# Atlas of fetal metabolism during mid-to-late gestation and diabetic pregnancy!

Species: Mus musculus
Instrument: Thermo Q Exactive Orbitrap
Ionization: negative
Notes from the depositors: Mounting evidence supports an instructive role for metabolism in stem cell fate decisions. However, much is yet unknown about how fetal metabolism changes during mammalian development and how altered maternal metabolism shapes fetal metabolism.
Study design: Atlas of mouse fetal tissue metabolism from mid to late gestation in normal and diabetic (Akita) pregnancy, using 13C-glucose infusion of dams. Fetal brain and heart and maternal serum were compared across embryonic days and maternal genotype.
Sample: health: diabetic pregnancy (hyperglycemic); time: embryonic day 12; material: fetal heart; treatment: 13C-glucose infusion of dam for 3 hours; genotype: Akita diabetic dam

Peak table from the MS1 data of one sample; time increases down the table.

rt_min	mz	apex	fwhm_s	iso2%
10.55	222.0145	1.5e4	51	-
10.55	218.9127	1.5e4	17	-
10.55	238.8783	1.2e4	14	-
10.61	158.9331	1.4e5	28	-
10.61	216.9177	1.3e5	28	-
10.61	155.0083	1.0e5	21	-
10.61	166.9972	7.1e4	17	-
10.61	336.8673	4.0e4	20	-
10.61	254.9903	3.8e4	21	-
10.61	192.9088	3.6e4	24	-
10.61	158.0081	3.3e4	17	-
10.61	134.9145	3.0e4	24	-
10.61	330.0288	2.8e4	28	-
10.61	270.9246	2.3e4	17	-
10.61	320.0176	2.2e4	24	-
10.61	286.0028	2.0e4	24	-
10.61	174.9072	1.7e4	28	-
10.61	176.9312	1.6e4	21	-
10.61	202.9230	1.3e4	17	-
10.61	156.9381	9.9e3	27	-
10.66	203.0549	6.5e4	24	-
10.66	224.0190	6.1e4	21	-
10.66	238.9000	5.5e4	24	-
10.66	224.9055	5.0e4	21	-
10.66	86.0233	2.8e4	27	-
10.66	254.8650	2.1e4	24	-
10.66	314.8951	2.1e4	31	-
10.66	307.9850	1.9e4	24	-
10.66	298.0452	1.3e4	38	-
10.66	231.0500	1.1e4	20	-
10.72	111.0073	1.1e5	21	-
10.72	136.0138	1.1e5	21	-
10.72	85.0280	9.3e4	28	-
10.72	237.0395	5.0e4	21	-
10.72	442.0157	3.3e4	28	-
10.72	260.8821	3.3e4	18	-
10.72	336.8771	1.7e4	14	-
10.72	232.8922	1.4e4	69	-
10.72	173.0002	1.2e4	14	-
10.72	300.8744	8.4e3	14	-
10.78	175.0147	2.3e5	17	-
10.78	130.0212	1.4e5	17	-
10.78	482.9598	8.1e4	31	-
10.78	94.9915	5.0e4	88	-
10.78	131.0246	4.3e4	17	-
10.78	112.0106	2.6e4	21	-
10.78	610.0880	2.4e4	14	-
10.78	219.0501	2.3e4	21	-
10.78	504.9269	2.2e4	24	-
10.78	181.0132	2.1e4	21	-
10.78	86.0314	1.8e4	14	-
10.78	626.0505	1.5e4	14	-
10.78	155.0196	1.2e4	14	-
10.78	402.9938	1.0e4	21	-
10.78	254.9122	1.0e4	96	-
10.84	604.0681	1.0e5	21	28
10.84	187.0235	8.0e4	21	-
10.84	174.9457	4.1e4	86	-
10.84	262.0562	2.7e4	18	-
10.84	223.0235	2.6e4	18	-
10.84	607.0780	2.1e4	14	-
10.84	254.8745	1.6e4	72	-
10.84	251.9609	1.5e4	32	-
10.84	125.0230	1.5e4	72	-
10.84	202.9329	1.5e4	32	-
10.84	238.0349	9.3e3	21	-
10.89	194.9453	7.0e4	76	-
10.89	136.9607	6.5e4	103	-
10.89	152.9256	4.5e4	107	-
10.89	154.9641	4.0e4	21	-
10.89	180.9509	3.7e4	97	-
10.89	136.9482	3.5e4	103	-
10.89	190.9976	3.4e4	17	-
10.89	182.9296	3.0e4	76	-
10.89	163.0136	2.7e4	24	-
10.89	207.0035	2.4e4	28	-
10.89	179.0087	1.0e4	14	-
10.89	187.0598	1.0e4	229	-
10.89	294.8670	9.7e3	76	-
10.89	236.9205	9.6e3	72	-
10.89	176.0428	8.7e3	28	-
10.89	354.0423	8.1e3	17	-
10.95	158.9427	1.4e5	96	-
10.95	308.0566	1.0e5	133	-
10.95	286.0125	5.7e4	100	-
10.95	157.0129	5.3e4	17	-
10.95	192.9184	5.0e4	96	-
10.95	139.9975	3.8e4	21	-
10.95	238.9095	3.3e4	76	-
10.95	176.9348	2.5e4	100	-
10.95	240.8891	2.0e4	90	-
10.95	230.9902	1.8e4	14	-
10.95	314.9048	1.7e4	45	-
10.95	280.8725	1.6e4	93	-
10.95	300.8841	1.5e4	52	-
10.95	128.0703	1.3e4	86	-
10.95	282.9055	1.1e4	76	-
10.95	406.0332	8.6e3	35	-
11.01	139.0135	2.4e5	17	-
11.01	118.9501	1.1e5	103	-
